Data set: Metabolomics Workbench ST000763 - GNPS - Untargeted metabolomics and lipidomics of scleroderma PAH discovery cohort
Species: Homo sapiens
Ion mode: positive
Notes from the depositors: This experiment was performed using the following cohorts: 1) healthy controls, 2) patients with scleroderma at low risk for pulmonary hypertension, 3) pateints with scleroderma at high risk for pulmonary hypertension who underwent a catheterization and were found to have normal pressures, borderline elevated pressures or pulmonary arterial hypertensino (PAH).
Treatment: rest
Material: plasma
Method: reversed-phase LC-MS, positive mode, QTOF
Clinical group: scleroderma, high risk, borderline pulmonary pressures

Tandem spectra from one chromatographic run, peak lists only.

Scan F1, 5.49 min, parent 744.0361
{86.1016, 5}
{123.0925, 5}
{125.0017, 8}
{146.9765, 8}
{184.0718, 100}
{185.0638, 6}
{185.0774, 18}
{502.3510, 36}
{520.5124, 5}
{547.4758, 12}
{560.5060, 23}
{629.9147, 22}
{684.4740, 9}
{684.4984, 36}
{685.4852, 15}
{711.5234, 23}
{711.5426, 9}
{712.5416, 15}
{730.5229, 13}
{731.5511, 30}
{733.5679, 14}
{733.5840, 6}
{735.5326, 6}
{735.5639, 35}
{736.5173, 14}

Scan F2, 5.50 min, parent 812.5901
{184.0731, 12}
{754.5361, 100}
{812.5863, 28}

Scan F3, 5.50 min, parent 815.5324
{184.0719, 7}
{219.1733, 100}
{233.1890, 46}
{362.1691, 7}
{609.2697, 8}
{632.4708, 6}
{730.5354, 8}
{742.4659, 7}
{752.5311, 4}
{756.4835, 4}
{757.5534, 15}
{798.5377, 29}

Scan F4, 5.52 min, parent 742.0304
{184.0733, 100}
{558.4801, 15}
{559.4904, 14}
{570.4506, 4}
{638.1578, 6}
{682.4744, 27}
{683.4822, 31}
{693.4395, 5}
{694.4589, 5}
{730.5346, 36}
{731.5399, 41}
{742.0254, 17}

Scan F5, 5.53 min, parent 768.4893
{162.9552, 7}
{184.0734, 81}
{709.4208, 100}

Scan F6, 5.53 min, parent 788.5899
{184.0737, 13}
{730.5385, 100}
{788.5880, 31}

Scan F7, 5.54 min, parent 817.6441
{179.1076, 7}
{184.0735, 11}
{219.1744, 14}
{730.5370, 100}
{800.5189, 14}
{817.6517, 14}

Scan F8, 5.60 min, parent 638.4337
{88.1131, 21}
{453.1176, 3}
{509.1835, 15}
{565.2460, 10}
{621.3072, 69}
{638.4306, 100}

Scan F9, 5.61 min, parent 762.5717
{184.0732, 94}
{310.3090, 6}
{573.4840, 26}
{579.4915, 17}
{621.4853, 100}
{703.4833, 16}
{704.5267, 18}
{704.5776, 15}
{745.5632, 6}
{756.5658, 6}

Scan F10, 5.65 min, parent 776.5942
{184.0736, 20}
{593.4472, 5}
{717.4471, 8}
{718.5322, 100}

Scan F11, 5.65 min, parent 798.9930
{149.0275, 14}
{184.0741, 100}
{185.0740, 19}
{391.2781, 66}
{392.2851, 17}
{408.3067, 17}
{496.3338, 31}
{573.4714, 54}
{595.4480, 7}
{595.4652, 14}
{719.4630, 23}
{756.5603, 8}
{780.5391, 16}
{793.5660, 32}
{798.9932, 92}

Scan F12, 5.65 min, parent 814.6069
{184.0741, 12}
{631.4691, 5}
{755.4608, 5}
{756.5534, 100}
{814.6007, 18}

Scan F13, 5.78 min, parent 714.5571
{184.0731, 38}
{542.4911, 19}
{573.4894, 24}
{666.4846, 31}
{667.4840, 4}
{703.5741, 100}
{704.5784, 13}

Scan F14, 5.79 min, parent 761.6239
{184.0732, 22}
{703.5741, 100}
{761.6262, 22}

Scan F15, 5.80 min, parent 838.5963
{184.0732, 11}
{578.5186, 11}
{780.5506, 100}
{838.5999, 31}

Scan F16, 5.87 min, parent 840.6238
{184.0736, 10}
{782.5692, 100}
{840.6199, 26}

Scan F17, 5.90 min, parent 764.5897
{184.0732, 80}
{337.2737, 8}
{623.5026, 100}
{706.5361, 12}
{751.5707, 9}

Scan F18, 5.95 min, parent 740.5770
{184.0726, 48}
{599.5035, 100}
{681.5038, 5}

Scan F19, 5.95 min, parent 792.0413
{184.0733, 19}
{369.3525, 36}
{370.3567, 35}
{404.3886, 15}
{405.3924, 13}
{609.4839, 5}
{732.5535, 7}
{733.5566, 100}
{734.5647, 10}
{754.5364, 11}
{755.5400, 9}
{792.0486, 9}

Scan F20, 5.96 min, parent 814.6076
{184.0725, 83}
{673.5197, 28}
{754.5358, 16}
{756.5516, 100}
{806.5702, 11}

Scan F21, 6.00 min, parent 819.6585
{184.0734, 13}
{732.5500, 100}
{808.5781, 5}
{819.6577, 5}

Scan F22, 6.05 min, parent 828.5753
{184.0734, 5}
{623.5014, 10}
{645.4849, 79}
{769.4775, 100}
{770.5673, 15}

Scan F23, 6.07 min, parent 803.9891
{184.0726, 49}
{185.0764, 5}
{621.4838, 23}
{745.4774, 23}
{758.5705, 6}
{782.5678, 100}
{783.5699, 92}
{784.5746, 41}

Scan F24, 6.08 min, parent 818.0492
{184.0733, 49}
{185.0747, 7}
{758.5707, 9}
{759.5727, 100}
{760.5723, 27}
{782.5416, 4}
{782.5760, 6}
{783.5703, 13}
{785.5779, 5}
{788.0342, 7}
{804.5533, 18}
{805.5483, 8}
{806.5654, 14}
{806.5963, 4}
{807.5680, 15}
{808.5897, 4}
{818.0403, 17}

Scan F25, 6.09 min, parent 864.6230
{184.0728, 9}
{522.5228, 37}
{540.5330, 78}
{604.5344, 5}
{806.5676, 100}
{846.6212, 6}
{864.6310, 99}

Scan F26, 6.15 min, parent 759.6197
{86.0980, 5}
{125.0002, 11}
{184.0726, 100}
{184.8572, 6}
{184.9616, 6}
{185.0749, 41}
{497.3432, 5}
{757.1484, 20}

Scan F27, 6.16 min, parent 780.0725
{184.0730, 42}
{185.0753, 5}
{575.5052, 4}
{597.4862, 18}
{721.4784, 24}
{758.5682, 60}
{759.5698, 100}
{760.5720, 47}

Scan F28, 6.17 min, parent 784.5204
{124.9998, 4}
{184.0728, 100}
{185.0762, 44}
{186.0774, 19}
{782.0664, 6}

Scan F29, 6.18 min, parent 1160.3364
{184.0734, 8}
{721.4772, 5}
{745.4821, 4}
{758.5658, 65}
{759.5705, 11}
{780.5468, 100}
{781.5544, 16}
{782.5629, 36}
{804.5499, 49}
{805.5482, 7}
{1160.3347, 52}

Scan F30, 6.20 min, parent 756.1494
{184.0732, 100}
{185.0768, 12}
{575.5063, 10}

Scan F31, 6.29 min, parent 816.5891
{184.0739, 18}
{758.5667, 51}
{808.5839, 9}
{816.5893, 100}

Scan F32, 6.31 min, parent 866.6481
{184.0728, 10}
{808.5833, 100}

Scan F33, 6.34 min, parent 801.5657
{184.0736, 34}
{219.1742, 15}
{784.5826, 100}
{785.5880, 8}
{796.5805, 17}

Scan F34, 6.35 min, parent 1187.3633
{184.0731, 7}
{623.4975, 4}
{747.4940, 8}
{772.5848, 12}
{784.5838, 93}
{785.5861, 13}
{806.5651, 100}
{807.5663, 14}
{1187.3577, 30}

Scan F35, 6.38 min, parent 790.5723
{184.0731, 13}
{649.5189, 39}
{790.5663, 100}

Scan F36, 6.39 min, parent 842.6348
{184.0731, 11}
{784.5848, 100}
{842.6352, 26}

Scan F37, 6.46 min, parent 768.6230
{184.0734, 22}
{185.0767, 5}
{579.5334, 100}
{751.5487, 9}

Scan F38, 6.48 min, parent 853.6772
{184.0733, 12}
{766.5706, 100}
{795.5930, 4}

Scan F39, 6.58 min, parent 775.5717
{184.0732, 6}
{385.2737, 80}
{386.2768, 100}
{390.2758, 48}
{391.2778, 40}
{508.2789, 5}
{509.2857, 6}
{634.5246, 52}
{757.5341, 7}

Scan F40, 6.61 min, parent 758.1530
{184.0737, 100}
{185.0766, 9}
